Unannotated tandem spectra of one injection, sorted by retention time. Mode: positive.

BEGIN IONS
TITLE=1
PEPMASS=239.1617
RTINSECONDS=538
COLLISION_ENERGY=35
239.1627 999
95.0858 182
207.9166 176
224.8669 163
209.8807 152
85.9050 150
END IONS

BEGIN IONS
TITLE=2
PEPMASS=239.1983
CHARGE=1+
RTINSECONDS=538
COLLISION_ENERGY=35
239.1992 999
139.0650 104
90.0650 84
176.1217 75
END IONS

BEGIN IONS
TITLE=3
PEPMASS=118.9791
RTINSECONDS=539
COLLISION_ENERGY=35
106.9348 999
81.1114 956
118.9756 937
72.0300 851
END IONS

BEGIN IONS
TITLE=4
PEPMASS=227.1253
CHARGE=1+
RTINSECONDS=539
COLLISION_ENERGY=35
227.1265 999
84.9599 639
69.0702 263
170.8462 195
57.0701 193
224.8346 193
159.9433 193
213.0506 180
106.9746 170
END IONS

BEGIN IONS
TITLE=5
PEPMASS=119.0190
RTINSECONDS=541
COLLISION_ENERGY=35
54.3095 999
71.2055 974
78.9556 964
58.7345 905
59.1757 840
END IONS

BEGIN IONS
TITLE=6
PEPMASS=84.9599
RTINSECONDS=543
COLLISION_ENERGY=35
50.3946 999
50.4010 858
59.2174 707
54.2111 681
62.3925 624
67.1632 620
62.9956 604
65.2486 590
END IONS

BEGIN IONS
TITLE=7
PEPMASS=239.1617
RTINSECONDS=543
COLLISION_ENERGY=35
239.1628 999
105.0338 334
163.0755 189
67.0545 171
107.0861 157
53.0611 141
139.0573 136
END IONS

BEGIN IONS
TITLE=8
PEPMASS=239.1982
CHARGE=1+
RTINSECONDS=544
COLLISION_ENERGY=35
239.1990 999
95.0858 77
179.9874 77
70.9946 73
67.0546 71
109.9822 66
117.0701 61
184.9897 60
133.1557 59
58.0300 56
101.0171 56
END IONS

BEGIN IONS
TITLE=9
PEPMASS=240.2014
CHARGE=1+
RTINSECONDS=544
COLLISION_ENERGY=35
240.2023 999
131.0859 757
173.8246 349
210.9735 318
END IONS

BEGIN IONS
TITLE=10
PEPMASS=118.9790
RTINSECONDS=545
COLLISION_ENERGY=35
105.3604 999
99.7010 910
55.4388 899
59.9665 856
83.5435 765
END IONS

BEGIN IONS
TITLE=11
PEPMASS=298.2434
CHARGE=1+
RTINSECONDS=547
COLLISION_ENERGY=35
298.2445 999
88.0761 62
153.1619 58
END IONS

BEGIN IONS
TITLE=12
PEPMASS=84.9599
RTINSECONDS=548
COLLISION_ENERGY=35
53.8176 999
73.8758 943
67.3529 896
62.0101 784
END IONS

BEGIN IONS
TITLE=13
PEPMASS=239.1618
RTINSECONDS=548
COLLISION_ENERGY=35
239.1633 999
119.0858 202
81.0704 178
137.0602 157
57.0701 146
99.0620 143
END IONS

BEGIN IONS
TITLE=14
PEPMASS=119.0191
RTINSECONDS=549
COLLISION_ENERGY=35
87.1733 999
60.9746 994
69.6994 945
65.4804 859
52.4614 842
56.9421 810
56.7657 803
59.1871 782
65.2574 716
END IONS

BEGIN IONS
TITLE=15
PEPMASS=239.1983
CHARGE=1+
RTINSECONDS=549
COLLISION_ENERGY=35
239.1990 999
81.0703 101
95.0859 96
67.0545 79
123.0808 72
80.0815 67
82.9466 65
108.0768 65
END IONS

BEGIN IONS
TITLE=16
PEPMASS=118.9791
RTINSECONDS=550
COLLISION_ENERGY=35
87.2326 999
113.3457 977
97.5460 942
96.5866 930
66.9185 889
95.3933 881
84.9426 866
101.1431 834
END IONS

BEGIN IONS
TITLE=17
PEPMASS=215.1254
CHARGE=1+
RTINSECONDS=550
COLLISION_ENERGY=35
215.1263 999
81.0702 102
127.1122 93
149.9959 93
55.0545 69
109.0371 62
149.9772 60
95.0860 60
131.9989 54
62.9307 52
188.9425 50
150.0035 49
52.0103 47
74.0322 46
END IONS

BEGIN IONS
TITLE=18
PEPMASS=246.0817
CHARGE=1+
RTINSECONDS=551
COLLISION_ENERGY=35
246.0833 999
200.0774 742
227.1842 727
132.0968 684
195.2208 622
70.0986 595
55.0544 563
END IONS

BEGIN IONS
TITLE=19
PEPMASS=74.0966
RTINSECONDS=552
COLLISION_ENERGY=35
74.0969 999
74.0603 187
END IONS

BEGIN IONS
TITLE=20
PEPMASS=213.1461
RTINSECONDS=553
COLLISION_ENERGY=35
213.1472 999
84.9600 418
81.0703 160
67.0545 148
153.1517 114
69.0702 109
109.1016 109
END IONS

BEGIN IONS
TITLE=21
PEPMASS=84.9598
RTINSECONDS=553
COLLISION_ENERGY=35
64.7790 999
65.7726 980
END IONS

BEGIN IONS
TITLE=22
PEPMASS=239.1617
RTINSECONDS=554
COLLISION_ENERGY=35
239.1630 999
97.9276 184
213.0278 168
183.8320 155
81.0702 154
93.9142 147
67.0544 142
END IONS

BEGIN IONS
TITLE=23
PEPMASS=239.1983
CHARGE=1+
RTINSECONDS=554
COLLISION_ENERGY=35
239.1990 999
107.0859 103
81.0702 100
69.0701 90
114.9877 71
123.1263 70
182.7871 69
68.0619 66
144.1416 64
95.9727 63
END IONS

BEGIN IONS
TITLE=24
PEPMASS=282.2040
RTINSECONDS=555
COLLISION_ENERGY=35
250.1787 999
282.2054 318
134.0966 25
80.9482 14
END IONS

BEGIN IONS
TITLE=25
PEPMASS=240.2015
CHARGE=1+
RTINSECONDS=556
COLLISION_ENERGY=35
240.2028 999
190.8766 475
88.0648 447
79.9470 441
54.0094 389
END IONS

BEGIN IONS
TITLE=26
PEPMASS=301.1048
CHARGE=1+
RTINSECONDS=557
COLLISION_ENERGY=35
84.9600 999
255.1004 802
119.0498 618
149.9973 569
149.9869 527
166.9113 447
243.1208 416
58.9121 405
END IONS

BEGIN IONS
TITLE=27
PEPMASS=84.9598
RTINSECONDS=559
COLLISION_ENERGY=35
71.8876 999
59.6450 993
57.9922 905
54.5692 861
69.3284 855
63.8117 822
59.3472 817
END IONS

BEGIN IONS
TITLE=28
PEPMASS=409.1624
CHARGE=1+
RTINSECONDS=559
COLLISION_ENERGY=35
409.1638 999
289.1056 7
END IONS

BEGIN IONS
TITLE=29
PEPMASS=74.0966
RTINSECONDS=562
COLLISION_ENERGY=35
74.0969 999
65.7749 63
51.2950 61
END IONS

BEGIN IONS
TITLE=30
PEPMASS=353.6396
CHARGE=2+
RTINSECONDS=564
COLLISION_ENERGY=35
137.0239 999
353.6409 428
141.1028 163
277.1189 149
233.0930 113
285.6328 112
192.0662 92
570.2579 70
138.0269 57
286.1349 42
194.0815 30
526.2329 30
429.5558 28
320.1625 25
557.7241 24
604.8176 24
58.0652 23
404.6633 23
126.4045 22
178.2850 22
437.5458 21
141.6360 21
348.5300 21
98.0968 20
53.2050 19
145.2899 19
147.0013 18
56.6005 18
END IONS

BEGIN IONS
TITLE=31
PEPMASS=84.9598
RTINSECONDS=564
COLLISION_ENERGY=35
69.3960 999
54.6866 970
67.1066 911
61.2624 904
70.7587 897
END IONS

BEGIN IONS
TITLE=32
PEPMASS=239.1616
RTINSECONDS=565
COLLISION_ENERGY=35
57.0701 999
239.1630 906
95.0857 498
115.0569 474
62.0951 469
60.0873 449
123.0444 431
132.8493 411
END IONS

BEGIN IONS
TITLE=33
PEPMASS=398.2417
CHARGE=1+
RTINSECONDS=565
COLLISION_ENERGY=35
398.2434 999
END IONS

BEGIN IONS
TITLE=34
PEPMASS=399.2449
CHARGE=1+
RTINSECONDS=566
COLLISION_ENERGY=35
399.2465 999
398.2432 221
END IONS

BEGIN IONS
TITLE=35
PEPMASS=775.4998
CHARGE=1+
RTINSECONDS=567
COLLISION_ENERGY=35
399.2465 999
398.2433 672
400.2493 482
END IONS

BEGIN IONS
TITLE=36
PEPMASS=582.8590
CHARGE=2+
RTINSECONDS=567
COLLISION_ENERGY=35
395.2347 999
395.7363 345
582.8616 59
414.2082 43
404.2401 41
302.1876 29
404.7416 16
END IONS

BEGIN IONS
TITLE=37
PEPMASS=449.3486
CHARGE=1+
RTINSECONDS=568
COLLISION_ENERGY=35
74.0969 999
376.2610 70
449.3504 56
END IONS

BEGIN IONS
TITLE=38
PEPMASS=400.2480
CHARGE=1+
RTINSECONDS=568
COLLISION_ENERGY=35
400.2491 999
399.2463 432
400.7213 6
END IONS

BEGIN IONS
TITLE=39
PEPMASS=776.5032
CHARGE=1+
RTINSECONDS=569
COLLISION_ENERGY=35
399.2463 999
400.2491 895
398.2430 471
401.2517 299
END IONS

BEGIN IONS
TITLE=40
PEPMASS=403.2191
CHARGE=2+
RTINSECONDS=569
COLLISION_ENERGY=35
403.2206 999
430.1803 461
302.1872 245
376.2608 145
431.1830 130
448.1909 89
355.0715 80
275.1764 62
73.0472 56
237.0802 53
285.0110 52
358.2507 51
364.1330 30
303.1907 29
91.0578 28
57.0702 28
119.0496 26
449.1944 23
377.2648 23
293.1868 20
429.1848 19
432.1807 16
299.0623 15
359.2528 15
462.2049 14
462.1687 13
218.1294 13
292.2032 12
END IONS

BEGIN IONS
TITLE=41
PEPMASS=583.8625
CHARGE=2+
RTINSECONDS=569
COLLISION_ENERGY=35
395.7361 999
395.2346 618
396.2374 379
396.7377 63
414.2081 62
398.2433 53
404.7415 50
583.8655 44
404.2390 29
302.1884 28
415.2104 27
405.2423 19
216.6125 13
376.2611 12
432.2176 11
END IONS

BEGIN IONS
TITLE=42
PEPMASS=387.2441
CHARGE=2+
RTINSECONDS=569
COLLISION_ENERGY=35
387.2456 999
302.1874 168
416.2404 138
398.2304 100
275.1760 66
417.2435 49
57.0701 38
434.2512 35
399.2339 27
355.0701 25
105.0702 25
303.1904 23
285.0102 18
358.2518 15
435.2560 15
272.8382 13
268.8407 13
91.9757 12
77.2368 12
57.0720 11
123.4219 11
77.2535 11
103.6356 11
622.6701 11
107.5188 11
154.8725 11
184.4251 10
261.5147 10
END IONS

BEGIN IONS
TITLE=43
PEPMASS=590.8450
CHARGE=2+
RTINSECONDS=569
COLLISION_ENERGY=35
403.2208 999
398.2430 432
403.7224 352
430.1805 228
302.1877 111
399.2459 104
376.2612 74
431.1822 44
448.1909 37
402.7224 35
358.2500 29
115.7109 19
359.2536 18
118.1838 17
429.6497 17
227.3050 17
128.8036 17
441.6395 16
545.4912 16
183.4947 16
271.2963 16
201.4862 16
192.6018 15
402.2228 15
50.4620 15
130.8413 15
558.1316 15
52.6250 15
END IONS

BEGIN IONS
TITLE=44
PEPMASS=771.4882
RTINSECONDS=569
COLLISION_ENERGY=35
377.2643 999
395.7362 759
378.2672 719
395.2345 566
376.2608 490
396.2372 263
379.2698 204
302.1871 79
195.0038 76
398.2432 66
414.2080 65
303.1905 61
583.3640 56
394.2916 51
583.8640 38
395.2940 37
294.1907 35
404.7404 35
396.7390 34
415.2110 31
404.2389 29
393.2872 27
582.8630 23
304.1949 23
293.1871 21
584.3653 21
676.1648 20
57.0701 17
END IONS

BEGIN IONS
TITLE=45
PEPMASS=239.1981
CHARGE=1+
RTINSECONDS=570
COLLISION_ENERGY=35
239.1990 999
57.0701 156
81.0701 149
123.0443 116
67.0546 112
82.8765 109
165.0557 108
78.9574 104
225.0607 104
END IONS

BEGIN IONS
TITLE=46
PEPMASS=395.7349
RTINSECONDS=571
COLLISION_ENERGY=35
378.2669 999
395.7360 163
379.2697 118
57.0702 79
304.1935 45
377.2645 35
302.1875 32
275.1765 29
303.1905 28
295.1928 23
210.1325 21
277.1823 19
294.2096 19
58.0735 18
294.1902 16
276.1793 12
211.1354 11
348.1593 11
209.1288 11
293.2067 11
END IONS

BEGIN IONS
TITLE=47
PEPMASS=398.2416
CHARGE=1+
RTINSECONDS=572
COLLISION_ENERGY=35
398.2431 999
END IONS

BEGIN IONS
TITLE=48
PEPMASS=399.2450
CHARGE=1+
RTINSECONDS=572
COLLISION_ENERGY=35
399.2462 999
398.2429 223
END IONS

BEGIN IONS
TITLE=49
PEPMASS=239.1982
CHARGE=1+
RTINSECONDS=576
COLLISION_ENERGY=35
239.1989 999
57.0702 154
125.1410 100
81.0702 92
210.0213 91
69.0703 91
147.1174 89
177.1180 87
63.0735 81
END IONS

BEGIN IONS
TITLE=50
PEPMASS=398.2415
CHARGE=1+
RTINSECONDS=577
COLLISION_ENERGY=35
398.2430 999
END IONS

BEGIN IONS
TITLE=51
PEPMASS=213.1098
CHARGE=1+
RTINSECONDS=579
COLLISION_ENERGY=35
213.1105 999
84.9599 369
69.0701 190
55.0545 155
95.0859 146
67.0545 138
165.0213 122
180.8746 122
83.0859 117
115.0153 103
104.0735 98
END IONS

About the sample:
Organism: Vibrio cholerae
Mass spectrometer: Thermo Fusion Orbitrap
This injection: method: rp pos; strain: N16961 background; material: bacterial cells; sample source: Bacterial origin; factor: mutanat
Data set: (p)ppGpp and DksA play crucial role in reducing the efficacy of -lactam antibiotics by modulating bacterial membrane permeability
